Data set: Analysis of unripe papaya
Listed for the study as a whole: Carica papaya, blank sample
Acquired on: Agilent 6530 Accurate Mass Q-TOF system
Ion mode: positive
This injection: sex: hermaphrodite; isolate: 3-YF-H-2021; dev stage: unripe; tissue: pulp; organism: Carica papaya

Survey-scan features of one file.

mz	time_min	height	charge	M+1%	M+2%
171.147	32.28	2.7e3	-	-	-
270.172	32.29	1.2e3	-	-	-
441.307	32.29	1.6e3	-	-	-
391.282	32.30	1.6e3	-	-	-
450.355	32.30	1.8e3	-	-	-
392.270	32.31	1.9e3	-	-	-
383.204	32.31	1.5e3	1	31	-
378.249	32.31	1.5e3	-	-	-
130.050	32.31	1.3e3	-	-	-
343.157	32.32	2.3e3	1	30	-
130.157	32.32	1.5e3	-	-	-
164.080	32.33	1.3e3	-	-	-
361.222	32.33	3.8e3	-	-	-
240.133	32.33	1.2e3	-	-	-
420.316	32.34	3.7e3	-	-	-
279.158	32.34	3.4e3	1	22	-
522.253	32.34	3.5e3	-	-	-
468.386	32.35	1.3e3	1	28	-
172.097	32.35	2.2e3	-	-	-
507.367	32.36	1.3e3	-	-	-
441.305	32.36	1.4e3	-	-	-
522.245	32.36	3.7e3	1	45	-
523.245	32.37	1.2e3	-	-	-
270.168	32.38	1.4e3	-	-	-
441.299	32.39	1.4e3	-	-	-
343.151	32.40	1.5e3	-	-	-
450.354	32.41	1.8e3	-	-	-
240.129	32.41	1.3e3	-	-	-
130.049	32.43	1.6e3	-	-	-
441.301	32.45	1.4e3	-	-	-
485.358	32.45	1.7e3	-	-	-
230.243	32.46	1.6e3	-	-	-
57.070	32.52	2.6e3	-	-	-
310.203	32.52	2.1e3	-	-	-
405.296	32.52	1.3e3	-	-	-
279.287	32.53	2.9e3	-	-	-
427.309	32.53	1.3e3	-	-	-
223.095	32.53	1.3e3	-	-	-
278.247	32.56	2.8e3	-	-	-
226.096	32.57	3.6e3	-	-	-
463.342	32.57	1.8e3	-	-	-
441.311	32.57	1.2e3	-	-	-
172.098	32.59	1.5e3	-	-	-
297.240	32.60	2.9e3	-	-	-
424.359	32.60	1.4e3	-	-	-
463.336	32.61	1.5e3	-	-	-
228.231	32.62	1.6e3	-	-	-
121.030	32.65	2.8e3	-	-	-
679.316	32.65	1.2e3	-	-	-
228.194	32.66	1.8e3	-	-	-
151.030	32.67	1.6e3	-	-	-
273.187	32.68	1.5e3	-	-	-
441.319	32.68	1.8e3	-	-	-
59.059	32.69	2.7e3	-	-	-
368.422	32.69	1.2e3	-	-	-
151.031	32.70	1.2e3	-	-	-
449.330	32.71	1.2e3	-	-	-
228.198	32.72	2.0e3	-	-	-
273.182	32.75	1.8e3	-	-	-
321.165	32.76	2.6e3	-	-	-
261.108	32.77	3.8e3	-	-	-
391.280	32.77	2.0e3	-	-	-
281.163	32.78	1.4e3	-	-	-
312.360	32.79	1.2e3	-	-	-
228.195	32.80	2.3e3	-	-	-
273.187	32.80	1.5e3	-	-	-
112.085	32.81	1.2e3	-	-	-
273.184	32.82	2.0e3	-	-	-
278.246	32.83	1.9e3	-	-	-
117.091	32.83	1.7e3	-	-	-
172.096	32.84	1.9e3	-	-	-
405.297	32.85	1.5e3	-	-	-
270.169	32.87	1.3e3	-	-	-
391.281	32.88	1.9e3	-	-	-
115.078	32.88	1.2e3	-	-	-
401.376	32.89	1.2e3	-	-	-
360.361	32.90	3.6e3	1	35	-
760.573	32.91	1.3e3	-	-	-
368.422	32.91	1.4e3	-	-	-
312.359	32.93	1.7e3	-	-	-
556.450	32.93	1.6e3	-	-	-
205.138	32.95	1.4e3	-	-	-
230.246	32.95	1.3e3	-	-	-
122.095	32.95	1.2e3	-	-	-
427.309	32.96	1.4e3	-	-	-
193.145	32.97	1.3e3	-	-	-
492.322	32.99	1.9e3	-	-	-
722.335	32.99	2.0e3	2	82	-
457.261	33.00	1.6e3	-	-	-
324.287	33.00	2.9e3	-	-	-
337.214	33.01	2.8e3	-	-	-
432.309	33.01	1.7e3	-	-	-
441.294	33.02	2.6e3	-	-	-
59.058	33.02	1.7e3	-	-	-
459.320	33.02	1.5e3	-	-	-
313.360	33.02	1.3e3	-	-	-
506.335	33.02	1.3e3	-	-	-
228.195	33.02	2.4e3	-	-	-
475.293	33.02	1.9e3	1	32	-
172.096	33.03	2.0e3	-	-	-
